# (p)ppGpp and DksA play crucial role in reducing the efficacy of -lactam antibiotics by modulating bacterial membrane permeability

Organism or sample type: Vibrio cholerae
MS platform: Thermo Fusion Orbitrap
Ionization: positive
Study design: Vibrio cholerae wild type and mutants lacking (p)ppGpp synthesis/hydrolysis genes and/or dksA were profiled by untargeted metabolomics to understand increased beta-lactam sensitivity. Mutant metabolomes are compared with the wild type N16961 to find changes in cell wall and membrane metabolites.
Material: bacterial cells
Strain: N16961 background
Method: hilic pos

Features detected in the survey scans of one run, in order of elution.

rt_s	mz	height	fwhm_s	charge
362	757.265	2.3e4	7	-
362	227.114	1.7e4	9	-
362	598.035	1.4e4	9	-
362	292.220	1.1e4	73	-
362	358.197	8.5e3	14	-
362	361.172	7.7e3	11	-
364	615.973	7.1e4	7	-
364	257.124	6.5e4	9	-
364	631.947	6.3e4	7	-
364	377.033	6.1e4	9	-
364	414.989	5.8e4	7	-
364	333.061	5.8e4	9	-
364	148.082	5.2e4	5	-
364	285.085	5.0e4	7	-
364	630.071	4.9e4	7	-
364	359.265	4.7e4	7	-
364	375.115	3.8e4	7	-
364	719.309	3.8e4	7	-
364	432.961	3.7e4	7	-
364	192.024	3.7e4	9	-
364	290.135	3.5e4	9	-
364	94.065	3.4e4	342	-
364	313.091	2.8e4	11	-
364	373.024	2.7e4	7	-
364	923.461	2.5e4	9	2
364	189.123	2.3e4	7	-
364	209.996	2.1e4	7	-
364	192.159	2.0e4	9	-
364	203.081	2.0e4	9	-
364	328.091	1.8e4	7	-
364	685.999	1.8e4	7	-
364	384.188	1.7e4	7	-
364	241.011	1.4e4	11	-
364	502.065	1.3e4	7	-
364	117.066	1.3e4	9	-
364	252.181	1.3e4	11	-
364	288.155	1.3e4	12	-
364	153.127	7.9e3	75	-
364	296.977	7.6e3	26	-
364	337.314	7.2e3	11	-
366	346.047	6.4e4	7	-
366	131.034	5.8e4	7	-
366	457.112	5.2e4	11	-
366	956.102	4.9e4	5	-
366	469.277	4.8e4	14	1
366	212.842	4.1e4	12	-
366	642.974	3.8e4	7	-
366	327.107	3.6e4	7	-
366	227.034	3.2e4	9	-
366	148.540	2.6e4	7	-
366	422.036	2.5e4	11	-
366	344.182	2.4e4	7	-
366	213.098	2.1e4	9	-
366	177.087	1.9e4	7	-
366	315.109	1.8e4	12	-
366	196.868	1.7e4	11	-
366	85.029	1.7e4	7	-
366	174.076	1.5e4	7	-
366	246.029	1.3e4	9	-
366	338.075	1.2e4	7	-
366	99.081	8.5e3	188	-
366	290.269	8.5e3	204	-
366	114.066	6.2e3	25	-
367	243.109	7.2e4	9	-
367	605.018	6.1e4	7	-
367	714.116	6.0e4	7	-
367	300.059	5.1e4	7	-
367	253.130	4.5e4	14	-
367	476.188	4.4e4	7	-
367	405.010	3.7e4	9	-
367	262.103	3.5e4	9	-
367	157.061	2.8e4	9	-
367	691.103	2.4e4	7	-
367	846.313	2.3e4	7	-
367	132.077	2.2e4	9	-
367	158.912	2.0e4	7	-
367	146.081	2.0e4	12	-
367	285.098	1.1e4	18	-
367	334.303	7.9e3	85	-
367	195.113	7.0e3	11	-
369	808.357	7.3e4	7	1
369	276.119	5.4e4	9	-
369	314.075	4.5e4	7	-
369	728.227	4.4e4	9	1
369	134.045	4.1e4	11	-
369	365.106	2.9e4	18	-
369	162.112	2.6e4	12	-
369	431.926	2.5e4	7	-
369	620.100	2.5e4	7	-
369	159.076	2.3e4	7	-
369	233.113	7.9e3	7	-
371	213.123	4.4e4	16	-
371	344.086	3.7e4	7	-
371	230.943	3.5e4	11	-
371	449.117	2.8e4	7	-
371	291.119	2.5e4	7	-
371	386.026	2.5e4	12	-
371	332.075	2.2e4	9	-
371	737.320	2.2e4	7	-
371	382.172	2.1e4	7	-
371	462.112	1.8e4	7	-
371	210.977	1.6e4	7	-
371	311.004	1.5e4	9	-
371	248.915	1.4e4	11	-
371	378.080	1.1e4	9	-
371	456.887	1.0e4	7	-
371	205.082	8.0e3	9	-
371	225.145	6.4e3	19	-
373	248.933	6.7e4	11	-
373	484.117	6.7e4	7	-
373	325.043	5.9e4	11	-
373	219.098	5.7e4	7	-
373	640.045	5.3e4	7	-
373	307.044	4.5e4	7	-
373	247.094	4.1e4	21	-
373	331.045	3.7e4	11	-
373	285.119	3.7e4	9	-
373	665.242	3.4e4	7	-
373	146.092	2.8e4	16	-
373	129.066	2.7e4	7	-
373	390.971	2.5e4	9	-
373	476.936	2.5e4	11	-
373	132.066	2.3e4	7	-
373	232.959	2.3e4	9	-
373	337.041	2.1e4	9	-
373	336.140	2.0e4	7	-
373	418.931	1.9e4	7	-
373	144.066	1.7e4	12	-
373	284.873	1.6e4	7	-
373	478.952	1.5e4	7	-
373	286.889	1.4e4	7	-
373	887.127	1.3e4	7	-
373	332.085	1.1e4	7	-
373	339.070	1.1e4	7	-
373	374.997	9.6e3	7	-
375	268.982	7.0e4	11	-
375	217.130	6.0e4	7	-
375	377.975	5.5e4	9	-
375	112.896	5.2e4	14	-
375	138.055	5.0e4	11	-
375	231.026	3.7e4	11	-
375	324.046	3.5e4	9	-
375	288.203	3.4e4	12	-
375	290.964	3.4e4	11	-
375	302.064	3.2e4	9	-
375	97.029	2.6e4	12	-
375	168.066	2.2e4	7	-
375	362.001	2.1e4	7	-
375	248.053	1.9e4	11	-
375	377.130	1.9e4	7	-
375	253.008	1.7e4	11	-
375	283.069	1.6e4	7	-
375	76.039	1.5e4	9	-
375	308.936	1.2e4	9	-
375	195.005	1.1e4	14	-
375	252.038	1.1e4	11	-
375	174.087	1.0e4	20	-
375	114.894	9.2e3	7	-
375	371.216	8.3e3	7	-
375	379.974	7.9e3	7	-
375	70.065	6.6e3	9	-
375	98.060	5.4e3	32	-
375	248.032	5.3e3	16	-
376	330.070	4.9e4	7	-
376	213.016	4.1e4	11	-
376	349.054	2.6e4	11	-
376	322.125	2.1e4	7	-
376	360.069	1.6e4	9	-
376	600.050	1.5e4	7	-
376	536.958	1.4e4	9	-
376	270.181	1.3e4	7	-
376	284.053	1.2e4	12	-
376	216.907	1.1e4	25	-
376	285.049	9.4e3	7	-
376	158.096	8.8e3	66	-
376	284.160	7.6e3	14	-
376	208.133	7.5e3	48	-
378	86.060	5.9e4	9	-
378	185.032	5.1e4	7	-
378	116.011	3.2e4	9	-
378	566.968	3.2e4	7	-
378	189.135	2.8e4	7	-
378	362.015	2.7e4	9	-
378	180.087	2.6e4	9	-
378	232.901	2.0e4	12	-
378	506.947	2.0e4	7	-
378	246.037	1.9e4	23	-
378	529.012	1.6e4	11	-
378	408.090	1.5e4	12	-
378	101.071	1.5e4	9	-
378	366.959	1.5e4	7	-
378	508.962	1.5e4	7	-
378	374.905	1.4e4	11	-
378	313.029	1.3e4	7	-
378	562.093	1.2e4	7	-
378	550.994	1.1e4	7	-
378	410.882	1.0e4	39	-
378	81.034	7.8e3	7	-
378	125.071	6.2e3	12	-
378	434.917	5.8e3	12	-
